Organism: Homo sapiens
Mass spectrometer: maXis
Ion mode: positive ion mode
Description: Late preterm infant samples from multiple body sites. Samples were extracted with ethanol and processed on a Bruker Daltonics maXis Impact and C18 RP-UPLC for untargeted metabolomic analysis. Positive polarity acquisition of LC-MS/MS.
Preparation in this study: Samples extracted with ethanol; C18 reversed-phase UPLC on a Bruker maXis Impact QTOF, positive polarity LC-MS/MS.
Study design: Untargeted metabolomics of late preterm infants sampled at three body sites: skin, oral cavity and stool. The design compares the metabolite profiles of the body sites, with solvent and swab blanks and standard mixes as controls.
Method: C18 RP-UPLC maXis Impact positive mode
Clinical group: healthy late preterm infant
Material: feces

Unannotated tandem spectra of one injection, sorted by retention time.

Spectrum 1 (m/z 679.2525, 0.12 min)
strong (>30%): 337.105 365.136
medium (5-30%): 338.107 366.141
weak (<5%): 339.106 367.143 622.032

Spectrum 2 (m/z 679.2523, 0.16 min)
strong (>30%): 337.106 365.136
medium (5-30%): 338.105 366.140
weak (<5%): 339.111 367.144 391.083

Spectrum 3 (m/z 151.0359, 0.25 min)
strong (>30%): 86.993 105.004 123.014 128.020
medium (5-30%): 68.983 82.015 88.994 100.025 105.034 106.004 110.006 118.034 129.022 146.031

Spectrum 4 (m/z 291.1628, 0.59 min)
strong (>30%): 85.029 101.060 129.055
medium (5-30%): 86.032 103.039 111.045 144.102 213.076 231.087 291.166
weak (<5%): 102.064 214.078 215.019 232.094

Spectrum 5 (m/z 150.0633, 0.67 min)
strong (>30%): 105.035
medium (5-30%): 77.040 95.050 106.040

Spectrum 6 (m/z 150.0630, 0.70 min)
strong (>30%): 95.050 105.035
medium (5-30%): 77.039 106.038
weak (<5%): 96.051

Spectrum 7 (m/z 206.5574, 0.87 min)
strong (>30%): 118.066 143.072 144.081 146.061
medium (5-30%): 115.055 117.057 119.070 130.066 132.082 142.066 147.064 159.090 170.061 188.070

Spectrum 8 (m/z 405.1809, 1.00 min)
strong (>30%): 199.064 217.075 235.085 245.070 263.081
medium (5-30%): 218.079 227.060 246.074
weak (<5%): 149.063 163.075 181.052 188.069 200.065 264.085

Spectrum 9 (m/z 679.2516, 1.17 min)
strong (>30%): 337.106 365.136
medium (5-30%): 338.107 366.141
weak (<5%): 243.100 367.145

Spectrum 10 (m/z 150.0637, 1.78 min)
strong (>30%): 105.035
medium (5-30%): 77.040 95.050 106.038
weak (<5%): 150.062

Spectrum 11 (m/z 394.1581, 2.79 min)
strong (>30%): 216.089 240.089 300.113
medium (5-30%): 204.090 217.092 230.105 241.094 246.102 301.118
weak (<5%): 120.080 218.106 258.099 268.086 283.094

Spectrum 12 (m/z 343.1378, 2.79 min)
strong (>30%): 105.035 163.078
medium (5-30%): 164.080 213.067 226.088 241.098 287.100 341.204
weak (<5%): 85.030 106.038 123.047 227.082 237.112 279.171

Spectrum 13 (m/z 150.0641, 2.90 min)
strong (>30%): 105.036
medium (5-30%): 77.040 95.050 106.038
weak (<5%): 150.067

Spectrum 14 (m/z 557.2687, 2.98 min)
strong (>30%): 175.120 231.056 249.065 387.135 557.267
medium (5-30%): 158.092 213.045 284.206 347.128 348.131 441.291 459.300 477.308 539.255

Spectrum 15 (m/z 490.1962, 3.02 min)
strong (>30%): 253.197 271.207
medium (5-30%): 133.101 145.103 147.118 157.103 159.118 171.119 183.118 197.134 199.149 254.200 272.210 351.165

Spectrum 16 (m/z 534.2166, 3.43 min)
strong (>30%): 126.023 145.102 157.103 159.118 186.059 211.150 253.197 277.197 279.212 295.208 297.224 335.238 353.250 478.265

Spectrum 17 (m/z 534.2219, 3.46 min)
strong (>30%): 126.023 145.102 157.103 159.118 186.059 253.197 279.213 297.222
medium (5-30%): 133.102 147.118 211.150 280.216 351.165 478.265

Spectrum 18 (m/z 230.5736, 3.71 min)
strong (>30%): 105.035 149.061 197.014 215.024
medium (5-30%): 77.041 95.051 106.038 150.065 160.993 179.003
weak (<5%): 163.029 181.040 198.016 216.027

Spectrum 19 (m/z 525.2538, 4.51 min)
strong (>30%): 255.211 425.271 523.236
medium (5-30%): 81.071 133.102 145.102 147.117 157.102 159.117 253.197 256.215 426.274 443.280 444.286

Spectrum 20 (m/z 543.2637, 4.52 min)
strong (>30%): 255.212
medium (5-30%): 107.086 121.102 131.086 133.102 145.102 147.118 157.102 159.118 161.133 199.148 253.196 256.214 447.316

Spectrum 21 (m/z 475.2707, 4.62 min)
strong (>30%): 163.076 239.129
medium (5-30%): 105.034 117.092 164.080 281.228 299.238
weak (<5%): 240.132 255.212 282.231 300.242

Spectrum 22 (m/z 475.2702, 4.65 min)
strong (>30%): 163.076 239.129
medium (5-30%): 105.034 117.091 164.080 281.228 299.238
weak (<5%): 123.045 161.133 240.131 255.212 282.230 300.243

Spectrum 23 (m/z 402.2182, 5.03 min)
strong (>30%): 231.084 402.217
medium (5-30%): 98.059 121.065 137.096 147.079 163.076 228.196 232.085 258.171 333.221 343.206 351.230 369.243

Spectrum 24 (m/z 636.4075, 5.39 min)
strong (>30%): 126.054 204.086
medium (5-30%): 138.055 144.064 168.065 186.075 205.089 399.322
weak (<5%): 84.045 127.059 145.061 222.095 395.292 397.308

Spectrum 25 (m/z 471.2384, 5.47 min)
strong (>30%): 337.251 355.262 356.264
medium (5-30%): 119.084 121.101 133.101 145.100 147.117 159.117 165.092 261.109 319.240 338.253 373.274

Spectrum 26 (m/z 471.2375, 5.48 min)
strong (>30%): 147.117 337.250 355.260
medium (5-30%): 133.099 159.116 161.133 165.091 165.127 199.147 213.160 261.109 338.255 356.264 469.205

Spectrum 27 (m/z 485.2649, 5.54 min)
strong (>30%): 162.112
medium (5-30%): 163.116 426.193
weak (<5%): 85.029 103.040 119.086 161.131 324.159 342.171 413.302 427.192 470.326

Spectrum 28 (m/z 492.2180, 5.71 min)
strong (>30%): 149.059 163.074
medium (5-30%): 105.033 133.100 145.102 149.024 150.064 165.089 193.084 205.122 233.077 277.065 381.090 490.342

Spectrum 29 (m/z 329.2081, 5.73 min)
strong (>30%): 105.033 137.059 149.059
medium (5-30%): 93.068 95.084 123.085 138.059 161.134
weak (<5%): 81.069 117.068 131.085 135.114 147.116 329.212

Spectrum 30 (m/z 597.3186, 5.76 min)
strong (>30%): 597.321
medium (5-30%): 159.116 211.095 227.125 337.103 355.260 397.307 409.217 410.218 437.212 480.266 594.329 594.398 595.340
